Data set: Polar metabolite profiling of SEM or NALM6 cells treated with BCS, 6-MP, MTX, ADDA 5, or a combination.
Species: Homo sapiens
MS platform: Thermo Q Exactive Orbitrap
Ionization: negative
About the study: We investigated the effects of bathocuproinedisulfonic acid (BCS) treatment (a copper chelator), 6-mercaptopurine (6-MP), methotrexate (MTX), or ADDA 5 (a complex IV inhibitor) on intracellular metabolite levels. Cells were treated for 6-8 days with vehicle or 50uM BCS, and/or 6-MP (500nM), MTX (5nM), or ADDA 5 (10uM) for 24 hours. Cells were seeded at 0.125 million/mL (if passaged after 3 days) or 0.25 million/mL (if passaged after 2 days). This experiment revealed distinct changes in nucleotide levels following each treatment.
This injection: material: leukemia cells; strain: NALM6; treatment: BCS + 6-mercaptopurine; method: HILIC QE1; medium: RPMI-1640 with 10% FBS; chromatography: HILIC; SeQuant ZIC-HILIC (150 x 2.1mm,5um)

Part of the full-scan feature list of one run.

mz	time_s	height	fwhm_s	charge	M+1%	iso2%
233.067	472	8.5e5	3	-	-	-
255.233	472	8.3e5	5	1	22	-
565.944	472	8.2e5	5	1	6	-
281.471	472	7.9e5	4	-	-	-
116.035	472	7.7e5	10	-	-	-
339.058	472	7.7e5	9	-	-	-
347.043	472	7.2e5	5	-	-	-
247.094	472	7.1e5	5	-	-	-
276.988	472	6.9e5	5	-	-	-
349.043	472	6.6e5	5	-	-	-
321.047	472	6.1e5	9	-	-	-
293.052	472	5.8e5	5	-	-	-
343.077	472	5.6e5	5	-	-	-
477.070	472	5.5e5	5	-	-	-
345.028	472	5.4e5	9	-	-	-
429.049	472	5.2e5	5	-	-	-
361.023	472	5.2e5	5	-	-	-
449.075	472	5.2e5	5	-	-	-
272.089	472	4.9e5	5	-	-	-
274.057	472	4.8e5	5	-	-	-
86.025	472	4.6e5	11	-	-	-
375.038	477	5.1e6	3	-	-	-
306.986	477	4.6e6	8	-	-	-
112.988	477	4.4e6	6	-	-	-
245.031	477	2.5e6	5	-	-	-
385.063	477	2.1e6	11	-	-	-
322.022	477	1.7e6	8	-	-	-
249.062	477	1.6e6	10	-	-	-
364.053	477	1.1e6	5	-	-	-
406.009	477	1.1e6	13	1	14	-
365.037	477	1.1e6	13	-	-	-
231.062	477	9.7e5	10	-	-	-
226.997	477	7.8e5	5	-	-	-
349.043	477	6.9e5	5	-	-	-
231.052	477	6.4e5	5	-	-	-
263.041	477	5.6e5	5	-	-	-
379.053	477	5.5e5	10	1	6	-
233.031	480	7.2e5	8	-	-	-
130.015	480	6.2e5	6	-	-	-
129.039	480	4.7e5	8	-	-	-
342.058	481	5.3e5	14	-	-	-
213.982	482	6.9e6	39	-	-	-
99.009	482	5.3e6	10	-	-	-
85.030	482	2.4e6	10	-	-	-
83.014	482	1.6e6	13	-	-	-
117.019	482	1.3e6	10	-	-	-
229.977	482	9.8e5	10	-	-	-
263.002	482	6.4e5	5	-	-	-
393.014	483	9.7e5	4	-	-	-
350.049	483	6.4e5	5	-	-	-
166.014	483	5.6e5	10	-	-	-
226.996	483	5.1e5	6	-	-	-
91.727	485	6.3e5	14	-	-	-
358.047	493	6.8e6	4	-	-	-
173.010	493	6.4e6	19	-	-	-
306.986	493	5.7e6	3	-	-	-
607.940	493	5.7e6	4	1	27	11
99.009	493	5.6e6	6	-	-	-
255.063	493	3.7e6	4	1	12	-
353.993	493	3.1e6	4	-	-	-
337.090	493	2.5e6	4	1	4	-
211.002	493	2.4e6	26	-	-	-
393.049	493	2.0e6	4	1	21	-
176.020	493	2.0e6	6	-	-	-
389.014	493	1.9e6	4	-	-	-
432.062	493	1.9e6	4	1	27	-
303.466	493	1.8e6	10	-	-	-
375.003	493	1.5e6	4	-	-	-
254.992	493	1.4e6	4	-	-	-
245.031	493	1.3e6	4	-	-	-
210.983	493	1.2e6	6	-	-	-
197.003	493	1.1e6	31	-	-	-
255.233	493	9.7e5	3	-	-	-
348.058	493	8.8e5	4	-	-	-
339.058	493	8.7e5	5	-	-	-
391.034	493	8.4e5	5	-	-	-
259.978	493	7.6e5	5	-	-	-
392.052	493	6.4e5	5	-	-	-
263.041	493	6.4e5	5	-	-	-
265.057	493	5.8e5	5	1	3	-
375.015	493	5.6e5	5	-	-	-
332.076	493	5.3e5	4	-	-	-
276.988	493	5.1e5	5	-	-	-
229.986	493	5.1e5	5	-	-	-
364.053	493	5.1e5	5	-	-	-
123.009	493	5.0e5	16	-	-	-
503.081	493	5.0e5	4	-	-	-
322.051	493	4.8e5	5	-	-	-
293.052	493	4.7e5	5	-	-	-
242.068	493	4.6e5	10	-	-	-
83.025	493	4.5e5	8	-	-	-
101.025	494	4.9e6	6	-	-	-
131.046	494	1.7e6	11	-	-	-
133.014	494	7.9e5	11	-	-	-
235.046	494	4.8e5	6	-	-	-
111.009	498	6.1e6	16	-	-	-
154.999	498	5.2e6	23	1	11	-
165.041	498	4.7e6	26	-	-	-
105.019	498	4.4e6	26	-	-	-
71.014	498	3.3e6	6	-	-	-
117.019	498	1.7e6	23	-	-	-
157.014	498	1.6e6	11	-	-	-
163.025	498	1.6e6	14	-	-	-
89.025	498	1.6e6	18	-	-	-
83.014	498	1.5e6	13	-	-	-
80.965	498	1.3e6	8	-	-	-
152.989	498	9.1e5	21	-	-	-
73.030	498	7.9e5	5	-	-	-
146.018	498	7.3e5	23	-	-	-
222.044	498	6.6e5	5	-	-	-
114.020	498	6.6e5	8	-	-	-
291.073	498	6.4e5	6	-	-	-
212.999	498	6.3e5	6	-	-	-
199.025	498	6.2e5	6	-	-	-
167.989	498	6.0e5	11	-	-	-
153.031	498	5.8e5	11	-	-	-
214.985	498	5.2e5	10	-	-	-
306.986	499	6.9e6	5	1	13	10
257.982	499	5.8e6	5	-	-	-
247.046	499	5.2e6	5	1	12	-
374.043	499	4.6e6	4	-	-	-
385.063	499	4.0e6	4	1	16	3
305.052	499	4.0e6	5	1	17	-
321.047	499	3.7e6	4	-	-	-
331.072	499	3.5e6	4	1	16	-
106.996	499	3.5e6	8	-	-	-
219.051	499	3.5e6	11	-	-	-
431.077	499	3.2e6	3	-	-	-
175.085	499	3.1e6	5	-	-	-
413.067	499	2.5e6	3	-	-	-
253.003	499	2.2e6	4	-	-	-
393.049	499	2.1e6	3	1	16	-
534.124	499	2.1e6	5	1	15	5
152.060	499	2.0e6	8	-	-	-
320.063	499	2.0e6	4	-	-	-
292.068	499	1.8e6	4	1	2	-
344.060	499	1.8e6	4	-	-	-
119.035	499	1.6e6	10	-	-	-
364.991	499	1.6e6	3	-	-	-
528.025	499	1.6e6	4	-	-	-
161.010	499	1.5e6	14	-	-	-
457.057	499	1.5e6	3	-	-	-
366.067	499	1.5e6	3	-	-	-
390.082	499	1.5e6	3	-	-	-
365.036	499	1.4e6	3	-	-	-
319.079	499	1.4e6	4	-	-	-
570.997	499	1.3e6	4	-	-	-
174.041	499	1.2e6	19	-	-	-
159.030	499	1.2e6	11	-	-	-
409.099	499	1.2e6	5	-	-	-
229.047	499	1.1e6	3	-	-	-
259.985	499	1.1e6	4	-	-	-
234.992	499	1.1e6	5	-	-	-
393.014	499	1.1e6	4	-	-	-
245.031	499	1.1e6	5	-	-	-
136.040	499	1.1e6	19	-	-	-
337.042	499	1.1e6	4	-	-	-
382.965	499	1.0e6	3	-	-	-
496.096	499	1.0e6	4	1	3	-
302.052	499	1.0e6	3	1	12	-
147.043	499	9.3e5	8	-	-	-
349.042	499	9.1e5	3	-	-	-
259.978	499	9.0e5	3	-	-	-
281.052	499	8.9e5	3	-	-	-
291.084	499	8.5e5	3	-	-	-
100.041	499	8.5e5	21	-	-	-
461.075	499	8.3e5	4	-	-	-
334.077	499	8.2e5	3	-	-	-
392.065	499	8.1e5	3	-	-	-
203.020	499	8.1e5	6	-	-	-
363.038	499	8.0e5	3	-	-	-
140.035	499	7.9e5	6	-	-	-
338.073	499	7.8e5	5	-	-	-
303.967	499	7.6e5	4	-	-	-
276.073	499	7.3e5	4	-	-	-
273.073	499	7.3e5	4	-	-	-
392.053	499	7.3e5	3	-	-	-
335.063	499	7.2e5	4	-	-	-
259.046	499	6.9e5	4	-	-	-
332.063	499	6.8e5	3	-	-	-
449.107	499	6.6e5	4	-	-	-
571.054	499	6.6e5	4	-	-	-
437.034	499	6.5e5	3	-	-	-
374.054	499	6.5e5	4	-	-	-
391.089	499	6.5e5	5	-	-	-
293.052	499	6.5e5	5	-	-	-
534.958	499	6.4e5	3	-	-	-
171.030	499	6.4e5	5	-	-	-
233.030	499	6.4e5	4	-	-	-
426.939	499	6.4e5	3	-	-	-
468.101	499	6.3e5	4	-	-	-
187.025	499	6.3e5	8	-	-	-
477.071	499	6.2e5	3	-	-	-
295.068	499	6.0e5	5	-	-	-
303.036	499	5.9e5	5	-	-	-
349.060	499	5.8e5	4	-	-	-
263.041	499	5.8e5	4	-	-	-
389.034	499	5.7e5	4	-	-	-
230.067	499	5.6e5	4	-	-	-
393.068	499	5.5e5	5	-	-	-
